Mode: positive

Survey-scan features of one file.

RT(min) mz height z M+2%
16.99 675.685 7.4e2 1 -
16.99 338.790 4.5e2 1 -
16.99 338.875 3.7e2 - -
16.99 321.324 3.1e2 - -
16.99 340.360 2.2e2 - -
16.99 266.181 1.7e2 - -
16.99 406.334 1.7e2 - -
17.00 250.184 3.2e2 1 -
17.00 228.204 2.0e2 - -
17.00 284.194 6.7e1 - -
17.03 636.647 5.1e1 - -
17.04 566.569 6.4e1 1 -
17.06 552.556 6.5e1 - -
17.06 604.577 5.2e1 - -
17.06 594.599 6.4e1 - -
17.06 634.641 5.3e1 - -
17.08 568.581 4.9e1 - -
17.09 618.597 5.0e1 - -
17.10 708.525 9.6e1 1 -
17.10 664.681 5.2e1 - -
17.11 750.533 2.5e2 1 -
17.11 764.549 1.8e2 1 -
17.11 610.636 5.0e1 - -
17.12 685.448 1.3e2 1 -
17.12 763.531 1.1e2 - -
17.12 663.468 1.0e2 1 -
17.12 592.586 7.0e1 - -
17.12 646.638 4.8e1 - -
17.13 580.583 7.3e1 - -
17.13 576.547 5.2e1 - -
17.14 624.640 5.3e1 - -
17.15 636.636 5.8e1 1 -
17.15 638.666 5.1e1 - -
17.15 102.132 5.0e1 - -
17.17 590.573 5.2e1 - -
17.17 552.561 6.3e1 - -
17.18 620.614 7.2e1 1 -
17.18 618.598 6.5e1 - -
17.19 648.648 6.9e1 - -
17.19 660.642 5.2e1 - -
17.20 564.557 6.2e1 - -
17.20 596.623 6.2e1 - -
17.21 636.650 6.3e1 - -
17.21 650.669 5.7e1 - -
17.21 562.536 5.2e1 - -
17.23 608.615 8.2e1 - -
17.23 610.633 6.5e1 - -
17.23 590.566 6.1e1 - -
17.24 554.571 4.9e1 - -
17.25 606.604 7.2e1 - -
17.25 664.667 5.5e1 - -
17.26 273.178 5.3e1 - -
17.28 102.133 5.5e1 - -
17.29 578.576 6.1e1 - -
17.30 634.627 6.4e1 - -
17.32 636.645 6.0e1 - -
17.33 580.589 7.0e1 - -
17.33 616.581 5.3e1 - -
17.34 594.604 7.5e1 - -
17.34 662.648 5.0e1 - -
17.34 604.585 6.6e1 - -
17.34 650.663 5.6e1 - -
17.34 632.614 5.1e1 - -
17.35 618.600 6.0e1 1 -
17.35 552.557 6.0e1 - -
17.36 624.640 5.1e1 - -
17.38 540.552 5.5e1 1 -
17.39 606.596 7.0e1 - -
17.39 634.639 6.6e1 - -
17.39 646.631 5.2e1 - -
17.42 648.648 6.1e1 1 -
17.42 550.533 5.4e1 - -
17.43 580.579 6.0e1 - -
17.43 579.563 5.5e1 - -
17.44 632.620 6.5e1 - -
17.44 564.551 5.6e1 - -
17.44 662.659 5.5e1 - -
17.45 636.645 5.7e1 - -
17.46 576.556 5.9e1 - -
17.46 566.580 5.7e1 - -
17.46 581.598 5.3e1 - -
17.47 338.352 7.0e1 - -
17.47 552.557 6.2e1 - -
17.48 607.599 5.0e1 - -
17.49 562.539 5.5e1 - -
17.49 660.656 4.9e1 - -
17.50 606.601 7.7e1 - -
17.50 582.603 5.8e1 - -
17.51 566.568 5.6e1 - -
17.51 662.656 5.4e1 - -
17.54 580.590 6.4e1 - -
17.54 590.568 6.0e1 - -
17.54 650.669 4.9e1 - -
17.55 610.621 6.4e1 - -
17.55 592.589 6.0e1 - -
17.55 568.588 5.6e1 - -
17.55 582.595 5.3e1 - -
17.55 676.671 5.2e1 - -
17.56 594.595 7.4e1 - -
17.56 550.532 5.3e1 - -
17.58 578.569 6.5e1 - -
17.59 100.117 7.5e1 - -
17.60 102.130 8.2e1 - -
17.60 610.633 5.0e1 - -
17.60 690.676 4.9e1 - -
17.61 646.633 5.5e1 - -
17.62 580.584 6.4e1 - -
17.66 430.926 1.2e2 - -
17.66 648.647 6.1e1 - -
17.66 564.561 5.2e1 - -
17.66 362.936 7.2e1 - -
17.66 634.885 5.8e1 - -
17.66 498.914 5.5e1 - -
17.67 226.960 1.8e2 - -
17.67 265.972 7.1e1 - -
17.67 650.660 5.7e1 - -
17.68 608.607 6.7e1 - -
17.68 660.646 5.8e1 - -
17.68 590.573 5.6e1 - -
17.69 646.625 6.8e1 - -
17.69 566.568 6.4e1 - -
17.69 590.563 5.3e1 - -
17.71 632.625 5.5e1 - -
17.72 595.606 4.9e1 - -
17.72 622.631 7.8e1 - -
17.72 604.584 7.1e1 - -
17.73 578.572 6.8e1 - -
17.74 620.616 6.8e1 - -
17.74 596.618 6.3e1 - -
17.74 610.633 6.2e1 - -
17.74 552.557 5.5e1 - -
17.74 593.583 5.0e1 - -
17.75 580.585 6.9e1 - -
17.75 646.635 5.0e1 - -
17.76 618.604 6.1e1 - -
17.76 604.595 5.9e1 - -
17.77 636.653 6.6e1 - -
17.77 592.590 6.6e1 - -
17.78 105.960 5.1e1 - -
17.79 146.986 1.7e2 - -
17.79 103.961 1.2e2 - -
17.80 144.987 3.4e2 - -
17.81 490.827 7.6e2 - -
17.81 453.797 4.7e2 - -
17.81 467.810 1.7e2 - -
17.81 486.830 1.5e2 - -
17.81 450.809 1.3e2 - -
17.82 149.959 3.5e2 - -
17.82 151.957 2.2e2 - -
17.82 115.971 1.2e2 - -
17.82 102.512 9.2e1 - -
17.82 295.889 9.2e1 - -
17.82 190.988 8.9e1 - -
17.82 272.903 5.4e1 - -
17.83 243.895 1.3e2 1 -
17.83 270.895 1.1e2 - -
17.83 303.895 1.0e2 - -
17.83 421.810 9.3e1 - -
17.83 284.920 7.5e1 - -
17.83 137.971 5.8e1 - -
17.84 282.920 1.1e2 - -
17.84 239.900 7.2e1 - -
17.84 165.992 6.9e1 - -
17.87 274.868 6.0e1 - -
17.88 241.891 4.5e2 - -
17.88 213.895 9.7e1 - -
17.88 254.922 6.1e1 - -
17.88 131.936 1.1e2 - -
17.88 174.965 7.6e1 - -
17.93 128.957 1.6e2 - -
17.93 201.013 9.7e1 - -
17.93 169.983 5.0e1 - -
17.94 110.022 2.3e2 - -
17.94 158.967 3.0e2 - -
17.96 154.999 2.3e2 - -
17.96 258.895 2.0e2 - -
17.97 141.960 7.5e2 - -
17.98 182.991 2.6e2 - -
17.99 113.965 6.3e2 - -
17.99 201.015 9.1e1 - -
17.99 130.972 1.8e2 - -
17.99 147.974 6.8e1 - -
18.00 139.972 1.0e2 - -
18.00 159.975 7.3e1 - -
18.02 111.977 9.8e1 - -
18.03 142.968 9.3e1 - -
18.03 408.799 8.5e1 1 24
18.04 114.972 6.8e1 - -
18.04 453.795 5.0e1 - -
18.11 246.871 2.1e2 - -
18.12 139.970 8.0e1 - -
18.15 186.969 6.0e1 - -
18.16 143.968 4.9e1 - -
18.23 186.966 5.5e1 - -
18.30 246.871 7.6e1 - -
18.32 159.977 5.1e1 - -
18.38 155.006 6.1e1 - -
18.81 158.969 5.4e1 - -
18.82 118.948 5.7e1 - -
